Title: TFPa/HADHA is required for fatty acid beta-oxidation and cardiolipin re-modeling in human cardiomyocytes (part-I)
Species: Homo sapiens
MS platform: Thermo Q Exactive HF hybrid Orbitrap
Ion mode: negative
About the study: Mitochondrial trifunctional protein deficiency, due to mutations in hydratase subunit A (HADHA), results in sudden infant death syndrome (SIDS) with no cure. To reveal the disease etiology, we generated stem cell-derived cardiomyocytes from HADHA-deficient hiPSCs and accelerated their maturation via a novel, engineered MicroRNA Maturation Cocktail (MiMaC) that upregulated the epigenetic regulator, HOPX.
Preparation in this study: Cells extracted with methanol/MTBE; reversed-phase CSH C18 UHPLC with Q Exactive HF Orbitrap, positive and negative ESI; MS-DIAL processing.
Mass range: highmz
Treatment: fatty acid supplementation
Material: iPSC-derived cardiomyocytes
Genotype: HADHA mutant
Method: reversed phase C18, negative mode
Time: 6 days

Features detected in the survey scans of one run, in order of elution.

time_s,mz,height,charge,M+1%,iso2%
483,1569.9513,1.0e5,-,-,-
483,1583.8900,8.9e4,1,104,88
483,1541.9023,8.6e4,1,86,49
483,1476.9798,7.5e4,-,-,-
483,1675.9242,5.4e4,-,-,-
483,1589.9033,4.5e4,-,-,-
483,1545.8741,4.4e4,-,-,-
483,1629.9157,4.2e4,-,-,-
483,1533.9122,3.6e4,1,104,-
483,1689.9313,3.5e4,-,-,-
483,1517.8484,3.4e4,-,-,-
483,1450.4105,3.3e4,-,-,-
483,1490.9074,3.2e4,-,-,-
483,1429.9650,3.1e4,-,-,-
483,1605.9242,3.0e4,-,-,-
483,1736.2130,2.8e4,-,-,-
483,1440.9206,9.2e4,-,-,-
483,1443.7211,4.5e4,-,-,-
483,1407.9299,4.2e4,-,-,-
483,1279.1007,3.7e4,1,73,-
483,1625.9019,3.7e4,-,-,-
483,1279.9936,3.2e4,-,-,-
483,1437.8170,4.5e4,-,-,-
483,1606.8857,2.0e4,-,-,-
484,1442.9243,7.9e4,-,-,-
484,1538.8924,5.5e4,-,-,-
484,1540.8914,3.2e4,-,-,-
484,1603.9270,1.2e5,-,-,-
484,1514.9270,4.7e4,1,116,96
484,1504.8856,1.4e5,1,80,-
484,1594.9243,1.4e5,-,-,-
484,1522.8746,1.4e5,1,71,45
484,1575.9507,1.4e5,1,84,-
484,1530.9112,1.3e5,-,-,-
484,1587.8972,1.2e5,-,-,-
484,1610.9138,1.0e5,1,60,-
484,1421.6816,9.9e4,-,-,-
484,1428.9629,9.3e4,-,-,-
484,1579.9090,7.8e4,1,27,-
484,1422.2747,7.3e4,2,270,-
484,1466.4334,7.3e4,-,-,-
484,1509.9296,7.1e4,-,-,-
484,1623.9024,5.6e4,1,83,-
484,1483.9216,5.5e4,-,-,-
484,1399.2322,4.7e4,-,-,-
484,1460.2012,4.2e4,-,-,-
484,1496.8711,3.7e4,-,-,-
484,1451.4147,3.5e4,-,-,-
484,1652.9444,2.3e4,-,-,-
484,1573.9012,2.2e4,-,-,-
484,1379.9016,2.1e4,-,-,-
484,1670.9095,2.0e4,-,-,-
484,1408.9316,2.1e4,-,-,-
485,1549.9268,6.8e4,-,-,-
485,1630.9235,4.9e4,-,-,-
485,1627.9025,4.3e4,-,-,-
485,1561.1229,3.1e4,-,-,-
485,1424.1636,1.2e5,-,-,-
485,1422.2154,1.2e5,-,-,-
485,1547.9139,1.1e5,-,-,-
485,1570.9552,9.5e4,-,-,-
485,1595.9349,8.8e4,-,-,-
485,1588.9011,8.1e4,-,-,-
485,1609.9459,7.9e4,-,-,-
485,1539.8917,6.0e4,-,-,-
485,1604.9299,5.3e4,-,-,-
485,1676.9253,5.1e4,-,-,-
485,1484.9220,4.8e4,-,-,-
485,1510.9293,4.7e4,-,-,-
485,1406.9271,4.6e4,-,-,-
485,1358.6755,3.6e4,-,-,-
485,1442.4270,1.1e5,-,-,-
485,1378.8974,3.7e4,-,-,-
485,1543.8570,3.2e4,-,-,-
485,1278.1031,2.3e4,-,-,-
485,1398.2364,1.8e4,-,-,-
486,1633.9523,9.8e4,-,-,-
486,1556.9335,7.3e4,1,63,-
486,1571.9413,5.4e4,-,-,-
486,1567.9194,4.7e4,1,107,-
486,1454.9318,1.2e5,1,44,-
486,1531.9119,8.1e4,-,-,-
486,1613.9150,6.3e4,-,-,-
486,1384.9376,2.9e4,-,-,-
486,1534.9439,5.5e4,-,-,-
486,1221.1351,2.2e4,-,-,-
486,1433.9306,6.6e4,-,-,-
487,1488.9258,6.6e4,-,-,-
488,1454.9730,1.4e5,-,-,-
488,1531.9653,1.4e5,-,-,-
488,1564.8991,1.3e5,-,-,-
489,1383.9295,9.2e4,-,-,-
489,1460.9532,1.1e5,-,-,-
489,1391.8971,8.1e4,-,-,-
489,1563.8964,1.5e5,-,-,-
489,1524.0000,1.5e5,1,118,-
489,1550.8935,1.3e5,-,-,-
489,1476.4231,1.2e5,2,98,-
489,1217.1308,1.2e5,1,99,-
491,1509.9376,1.4e5,-,-,-
491,1564.8949,5.1e4,-,-,-
491,1531.9088,1.0e5,-,-,-
491,1613.9240,1.1e5,-,-,-
491,1522.8803,4.5e4,-,-,-
491,1619.9379,1.5e5,1,82,51
491,1595.9761,8.0e4,1,88,-
492,1521.8808,4.3e4,-,-,-
492,1548.9201,8.9e4,-,-,-
492,1567.9256,8.3e4,1,84,-
492,1530.9025,1.4e5,-,-,-
492,1609.9087,8.1e4,-,-,-
492,1649.9116,4.9e4,1,114,78
492,1586.8613,4.8e4,1,93,-
492,1589.9085,4.4e4,-,-,-
493,1431.9339,1.1e5,-,-,-
493,1480.4466,9.5e4,-,-,-
493,1611.9021,7.6e4,-,-,-
493,1570.8843,6.6e4,-,-,-
493,1480.9501,5.7e4,-,-,-
493,1709.9292,4.0e4,-,-,-
493,1249.2142,3.2e4,-,-,-
493,1696.9232,2.9e4,-,-,-
493,1278.0998,2.7e4,-,-,-
493,1560.1203,5.5e4,-,-,-
493,1425.9642,5.1e4,-,-,-
493,1417.9147,3.8e4,-,-,-
493,1610.9188,5.6e4,-,-,-
493,1483.4550,2.3e4,-,-,-
493,1652.9121,3.7e4,-,-,-
494,1482.9538,3.3e4,-,-,-
494,1701.9330,3.0e4,-,-,-
494,1412.9590,5.2e4,-,-,-
494,1481.4476,4.9e4,-,-,-
494,1596.8871,3.9e4,-,-,-
494,1582.9460,1.4e5,-,-,-
494,1639.9249,1.1e5,1,76,47
494,1345.9161,9.5e4,1,72,-
494,1475.1559,9.4e4,-,-,-
494,1494.9426,8.4e4,-,-,-
494,1602.9452,4.3e4,-,-,-
494,1218.1342,3.4e4,-,-,-
494,1561.9640,3.4e4,-,-,-
494,1429.1169,3.2e4,-,-,-
494,1694.9056,3.1e4,1,129,-
494,1739.9218,1.9e4,-,-,-
494,1511.9355,1.4e5,1,96,75
494,1645.9522,1.2e5,1,124,48
494,1636.9309,1.1e5,1,76,-
494,1561.1217,8.7e4,-,-,-
494,1575.9159,8.6e4,1,74,-
494,1662.9438,8.1e4,1,77,-
494,1535.9538,5.8e4,-,-,-
494,1630.9124,5.2e4,1,106,-
494,1399.2328,4.8e4,-,-,-
494,1480.9831,4.1e4,-,-,-
494,1728.9591,4.0e4,-,-,-
494,1651.1792,3.1e4,-,-,-
495,1493.4502,8.3e4,1,65,-
495,1736.9568,4.3e4,-,-,-
495,1665.9192,4.0e4,-,-,-
495,1683.9411,3.6e4,-,-,-
495,1717.9215,3.2e4,-,-,-
495,1397.2364,3.2e4,-,-,-
495,1560.9627,8.3e4,-,-,-
495,1590.9211,5.8e4,1,56,58
495,1621.9897,5.1e4,-,-,-
495,1657.9177,4.5e4,1,85,-
495,1635.9379,1.2e5,-,-,-
495,1599.9507,1.1e5,-,-,-
495,1593.9327,1.0e5,1,69,-
495,1661.9796,1.0e5,-,-,-
495,1562.1236,6.7e4,1,81,-
495,1727.9595,4.9e4,-,-,-
495,1656.9475,4.7e4,-,-,-
495,1623.9932,3.6e4,-,-,-
495,1603.9443,3.6e4,-,-,-
495,1664.9378,3.6e4,-,-,-
495,1585.9435,3.1e4,-,-,-
495,1217.1335,2.6e4,-,-,-
495,1496.4683,2.4e4,-,-,-
495,1638.9038,7.2e4,-,-,-
495,1536.9525,4.5e4,-,-,-
495,1721.9308,4.4e4,1,79,-
495,1741.9639,4.1e4,-,-,-
495,1347.9204,3.8e4,-,-,-
495,1697.8998,3.8e4,-,-,-
495,1401.2357,3.2e4,-,-,-
495,1684.9354,3.2e4,-,-,-
495,1682.9524,3.2e4,-,-,-
495,1485.4668,2.5e4,-,-,-
495,1729.9581,2.5e4,-,-,-
495,1758.9339,2.2e4,-,-,-
495,1369.9114,2.1e4,-,-,-
496,1613.8862,7.0e4,-,-,-
496,1622.9927,5.3e4,-,-,-
496,1677.9410,4.5e4,1,91,-
496,1429.1183,3.8e4,-,-,-
496,1219.1340,3.1e4,-,-,-
496,1744.9347,2.8e4,-,-,-
496,1525.9267,2.7e4,-,-,-
496,1431.1191,2.4e4,-,-,-
496,1648.9601,2.3e4,-,-,-
496,1652.1797,2.1e4,-,-,-
496,1459.2082,2.0e4,-,-,-
496,1675.9360,4.5e4,-,-,-
496,1615.9090,4.6e4,1,70,-
496,1480.4461,3.8e4,-,-,-
496,1595.9019,3.3e4,1,104,-
496,1719.9183,2.5e4,1,96,-
497,1600.9511,9.8e4,1,65,-
497,1676.9367,5.9e4,-,-,-
497,1400.2346,4.3e4,-,-,-
497,1667.9274,3.9e4,-,-,-
497,1564.1242,3.8e4,-,-,-
497,1693.9029,3.7e4,-,-,-
497,1428.1195,3.2e4,-,-,-
497,1714.9365,2.5e4,-,-,-
497,1220.1346,2.4e4,1,41,-
497,1456.9745,2.3e4,-,-,-
497,1309.1794,2.1e4,-,-,-
497,1222.9124,2.1e4,-,-,-
497,1742.9704,1.9e4,-,-,-
497,1681.9528,4.3e4,-,-,-
497,1559.1210,3.9e4,-,-,-
497,1541.9450,3.4e4,1,100,-
497,1586.9401,2.7e4,-,-,-
497,1685.9366,2.1e4,-,-,-
497,1612.8836,6.4e4,-,-,-
497,1583.3403,2.8e4,1,111,-
497,1247.2199,2.7e4,-,-,-
497,1649.9282,2.3e4,-,-,-
497,1739.9194,2.2e4,-,-,-
497,1713.1418,1.8e4,-,-,-
497,1653.1765,1.7e4,-,-,-
498,1623.9141,1.8e4,1,92,-
498,1393.9146,1.4e5,-,-,-
498,1466.3336,8.9e4,1,59,32
498,1597.9014,3.7e4,-,-,-
498,1586.3428,3.5e4,1,85,75
498,1516.9092,3.2e4,-,-,-
498,1617.9195,1.9e4,-,-,-
498,1448.1779,1.8e4,-,-,-
498,1509.3784,1.8e4,1,100,-
498,1668.9274,1.7e4,-,-,-
499,1394.9175,1.0e5,-,-,-
499,1248.2190,3.5e4,1,108,82
499,1661.9551,3.0e4,-,-,-
499,1515.9069,2.9e4,-,-,-
499,1621.9569,2.4e4,1,76,-
499,1455.9710,2.3e4,-,-,-
499,1294.8689,5.7e4,1,82,30
499,1268.8529,4.6e4,-,-,-
499,1609.9073,2.5e4,-,-,-
500,1545.9553,4.6e4,-,-,-
500,1560.8882,1.8e4,-,-,-
500,1441.9121,4.6e4,1,97,-
500,1269.8561,3.5e4,1,50,-
501,1477.8900,8.4e4,1,106,-
501,1584.9554,6.5e4,-,-,-
501,1685.9838,3.5e4,1,69,44
501,1671.9718,2.8e4,1,76,-
501,1625.9608,2.7e4,1,96,-
501,1457.2011,2.3e4,-,-,-
501,1682.9521,2.0e4,-,-,-
501,1688.9610,1.7e4,-,-,-
501,1589.9646,2.7e4,-,-,-
501,1607.9623,6.2e4,1,50,-
501,1480.8911,4.0e4,-,-,-
501,1585.9695,3.0e4,-,-,-
501,1613.8973,2.4e4,-,-,-
502,1601.9390,2.6e4,-,-,-
502,1686.9985,2.6e4,-,-,-
502,1484.9682,6.4e4,-,-,-
503,1603.9843,9.3e4,1,102,78
503,1583.9449,6.7e4,-,-,-
503,1479.8879,5.2e4,-,-,-
503,1679.9659,5.2e4,1,55,53
503,1482.9228,3.9e4,-,-,-
503,1661.9659,3.2e4,-,-,-
503,1668.9178,2.7e4,-,-,-
503,1666.9375,2.7e4,-,-,-
503,1655.9408,2.6e4,-,-,-
503,1647.9659,2.5e4,-,-,-
503,1714.9273,2.5e4,-,-,-
503,1561.9683,1.7e4,-,-,-
503,1597.9611,7.4e4,1,57,-
503,1606.9593,7.0e4,-,-,-
503,1464.9972,4.0e4,-,-,-
503,1548.9035,2.6e4,-,-,-
503,1564.9599,6.7e4,1,52,-
503,1559.9603,6.1e4,-,-,-
503,1653.9561,5.2e4,-,-,-
503,1485.9568,4.6e4,-,-,-
503,1505.1524,3.3e4,1,72,-
503,1651.9143,2.8e4,-,-,-
503,1657.9285,2.6e4,-,-,-
503,1594.9426,2.5e4,-,-,-
503,1328.3121,1.8e4,-,-,-
503,1483.9595,7.5e4,-,-,-
503,1458.2003,3.5e4,-,-,-
503,1612.9151,5.3e4,-,-,-
503,1547.8876,4.2e4,-,-,-
503,1665.9326,4.1e4,-,-,-
503,1707.9247,2.8e4,-,-,-
503,1329.3116,2.6e4,-,-,-
503,1504.0113,1.2e5,-,-,-
503,1572.9615,1.2e5,-,-,-
503,1463.9943,9.3e4,-,-,-
503,1353.3549,7.9e4,-,-,-
503,1478.9939,6.6e4,-,-,-
503,1588.8817,6.0e4,1,92,-
503,1677.9382,4.2e4,1,83,-
503,1562.8691,3.6e4,-,-,-
503,1526.9039,3.4e4,-,-,-
504,1340.3424,9.4e4,-,-,-
504,1586.9080,9.4e4,1,67,-
504,1625.9228,6.0e4,-,-,-
504,1617.9134,3.9e4,1,68,-
504,1539.9111,3.4e4,-,-,-
504,1460.2019,3.1e4,-,-,-
504,1468.4480,3.1e4,-,-,-
504,1634.9302,2.2e4,-,-,-
504,1693.9177,2.0e4,1,103,-
504,1565.8729,2.0e4,-,-,-
504,1480.9919,1.9e4,-,-,-
504,1326.3174,1.8e4,-,-,-
504,1585.9028,6.5e4,-,-,-
504,1327.3149,4.2e4,-,-,-
504,1561.8694,3.8e4,-,-,-
504,1536.9409,3.8e4,-,-,-
504,1560.9547,3.4e4,-,-,-
504,1486.9484,3.4e4,-,-,-
504,1631.9238,3.3e4,1,122,-
505,1603.9396,1.4e5,1,85,52
505,1349.3578,1.2e5,1,124,-
505,1595.9364,1.1e5,1,107,-
505,1589.9129,8.4e4,1,70,47
505,1424.2322,6.1e4,-,-,-
505,1543.9268,5.8e4,1,93,70
505,1354.3508,5.8e4,1,60,-
505,1426.1382,5.6e4,-,-,-
505,1443.4397,5.1e4,1,50,-
505,1341.3407,5.0e4,-,-,-
505,1626.9256,4.4e4,-,-,-
505,1691.9469,3.7e4,-,-,-
505,1542.9176,3.1e4,-,-,-
505,1281.0996,3.0e4,-,-,-
505,1409.9470,2.9e4,-,-,-
505,1628.9171,2.9e4,-,-,-
505,1461.2007,2.8e4,-,-,-
505,1612.9272,6.1e4,-,-,-
505,1525.9024,6.1e4,-,-,-
505,1479.9868,5.2e4,-,-,-
505,1614.9136,4.6e4,-,-,-
505,1640.9343,3.7e4,-,-,-
506,1546.8833,4.2e4,-,-,-
506,1575.9406,7.1e4,1,73,-
506,1457.9533,4.7e4,-,-,-
506,1558.9481,1.3e5,-,-,-
506,1511.9463,7.7e4,-,-,-
506,1613.9309,7.1e4,-,-,-
506,1611.9261,5.7e4,-,-,-
506,1639.9385,5.1e4,-,-,-
506,1459.2018,4.6e4,-,-,-
506,1490.9450,4.2e4,-,-,-
506,1456.4508,1.4e5,1,78,-
506,1637.9665,6.4e4,-,-,-
506,1654.9469,5.6e4,-,-,-
507,1222.9086,2.2e4,-,-,-
507,1456.9466,1.2e5,2,96,-
507,1443.1866,7.5e4,-,-,-
507,1523.8987,8.5e4,1,88,-
507,1379.9886,3.5e4,-,-,-
507,1570.9401,8.6e4,-,-,-
508,1441.1879,1.3e5,-,-,-
508,1567.9319,8.6e4,-,-,-
508,1459.2052,3.9e4,-,-,-
508,1444.1836,3.8e4,-,-,-
508,1407.9284,4.9e4,-,-,-
508,1393.9090,3.2e4,-,-,-
508,1480.4455,6.1e4,-,-,-
508,1277.1109,3.4e4,-,-,-
508,1542.9678,2.9e4,-,-,-
509,1503.1557,1.1e5,-,-,-
509,1434.9583,1.4e5,1,99,50
509,1552.9186,8.7e4,-,-,-
509,1452.7769,8.5e4,-,-,-
510,1450.3162,1.2e5,1,96,-
510,1499.1559,1.1e5,1,125,-
510,1616.9316,9.0e4,-,-,-
510,1449.6454,9.0e4,-,-,-
510,1478.4389,8.9e4,-,-,-
510,1520.8954,6.9e4,-,-,-
510,1369.1496,3.6e4,-,-,-
510,1279.0945,5.3e4,-,-,-
510,1439.1903,8.4e4,1,130,-
510,1504.1556,7.5e4,-,-,-
511,1481.9659,5.9e4,2,136,-
511,1489.9333,1.2e5,-,-,-
511,1569.9375,9.6e4,1,108,33
